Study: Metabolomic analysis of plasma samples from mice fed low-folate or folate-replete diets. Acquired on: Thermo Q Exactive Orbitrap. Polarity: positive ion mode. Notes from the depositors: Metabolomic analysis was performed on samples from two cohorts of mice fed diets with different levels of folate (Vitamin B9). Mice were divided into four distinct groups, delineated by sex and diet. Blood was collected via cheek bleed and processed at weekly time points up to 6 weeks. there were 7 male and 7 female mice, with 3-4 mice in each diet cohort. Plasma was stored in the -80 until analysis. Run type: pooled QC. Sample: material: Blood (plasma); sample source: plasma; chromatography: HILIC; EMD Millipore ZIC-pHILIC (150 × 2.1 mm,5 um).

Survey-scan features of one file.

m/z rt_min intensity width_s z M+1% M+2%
138.055 5.01 2.8e5 23 - - -
207.113 5.01 1.6e5 19 - - -
212.077 5.01 1.3e5 17 - - -
244.133 5.01 1.1e5 47 - - -
175.116 5.01 9.9e4 11 - - -
152.107 5.01 8.8e4 37 - - -
169.122 5.01 8.1e4 10 - - -
220.182 5.01 8.0e4 117 - - -
421.138 5.01 7.7e4 8 - - -
200.128 5.01 6.9e4 13 - - -
158.121 5.01 6.4e4 5 - - -
73.076 5.01 6.0e4 6 - - -
192.138 5.01 5.4e4 22 - - -
140.079 5.03 2.5e5 19 - - -
548.297 5.03 2.3e5 20 1 46 -
91.054 5.03 1.7e5 25 - - -
167.084 5.03 1.6e5 12 - - -
121.078 5.03 1.3e5 22 - - -
244.064 5.03 1.2e5 26 - - -
814.627 5.03 9.2e4 31 - - -
833.758 5.03 9.2e4 41 - - -
187.108 5.03 9.0e4 17 - - -
182.102 5.03 8.3e4 18 - - -
280.121 5.03 8.0e4 23 - - -
873.772 5.03 7.9e4 20 - - -
115.123 5.03 7.5e4 12 - - -
87.399 5.03 6.7e4 13 - - -
188.068 5.03 6.3e4 11 - - -
137.071 5.03 5.9e4 12 - - -
192.102 5.03 5.7e4 7 - - -
226.024 5.03 5.7e4 5 - - -
131.049 5.05 6.2e5 17 - - -
248.170 5.05 3.0e5 301 - - -
158.090 5.05 2.8e5 24 - - -
199.117 5.05 1.5e5 24 - - -
178.118 5.05 1.2e5 20 - - -
422.184 5.05 1.1e5 20 - - -
200.164 5.05 1.0e5 14 - - -
119.069 5.05 9.8e4 22 - - -
283.165 5.05 9.6e4 85 - - -
217.140 5.05 9.0e4 20 - - -
396.168 5.05 9.0e4 32 - - -
150.063 5.05 8.7e4 16 - - -
239.149 5.05 8.4e4 56 - - -
119.071 5.05 8.2e4 20 - - -
452.322 5.05 7.7e4 68 - - -
157.086 5.05 6.7e4 10 - - -
135.117 5.05 6.4e4 14 - - -
140.071 5.05 5.8e4 12 - - -
84.284 5.05 5.7e4 53 - - -
213.094 5.07 3.7e5 184 - - -
190.086 5.07 2.4e5 22 - - -
220.077 5.07 1.8e5 20 - - -
107.049 5.07 1.7e5 19 - - -
165.076 5.07 1.5e5 28 - - -
190.098 5.07 1.3e5 104 - - -
161.096 5.07 1.3e5 193 - - -
77.038 5.07 1.3e5 25 - - -
898.783 5.07 1.1e5 13 - - -
275.164 5.07 8.8e4 26 - - -
124.076 5.07 8.1e4 28 - - -
262.144 5.07 7.7e4 25 - - -
151.061 5.07 7.4e4 20 - - -
301.139 5.07 6.9e4 17 - - -
314.179 5.07 6.5e4 23 - - -
127.087 5.07 5.8e4 20 - - -
462.146 5.07 5.4e4 17 - - -
212.015 5.09 2.3e5 23 - - -
120.047 5.09 1.5e5 12 - - -
404.218 5.09 1.4e5 24 - - -
166.030 5.09 1.3e5 7 - - -
220.133 5.09 1.0e5 28 - - -
836.608 5.09 8.1e4 8 - - -
141.091 5.09 6.5e4 32 - - -
146.977 5.09 5.7e4 18 - - -
182.085 5.11 2.4e5 22 - - -
120.077 5.11 2.1e5 22 - - -
126.066 5.11 1.7e5 20 - - -
169.085 5.11 1.2e5 26 - - -
558.323 5.11 1.0e5 23 - - -
213.160 5.11 1.0e5 179 - - -
195.088 5.11 1.0e5 53 - - -
244.118 5.11 1.0e5 43 - - -
279.232 5.11 9.0e4 17 - - -
176.052 5.11 6.6e4 19 - - -
151.123 5.11 5.4e4 23 - - -
212.174 5.13 1.7e5 7 - - -
834.092 5.13 1.0e5 32 - - -
228.123 5.15 9.6e4 48 - - -
251.185 5.15 6.4e4 17 - - -
809.586 5.15 6.4e4 28 - - -
152.082 5.15 6.4e4 13 - - -
212.087 5.17 4.9e5 42 - - -
83.060 5.17 4.7e5 13 - - -
141.066 5.17 3.4e5 28 - - -
212.112 5.17 1.2e5 38 - - -
269.074 5.17 1.2e5 18 - - -
227.139 5.17 9.6e4 22 - - -
421.138 5.17 6.0e4 6 - - -
160.097 5.19 2.9e5 25 - - -
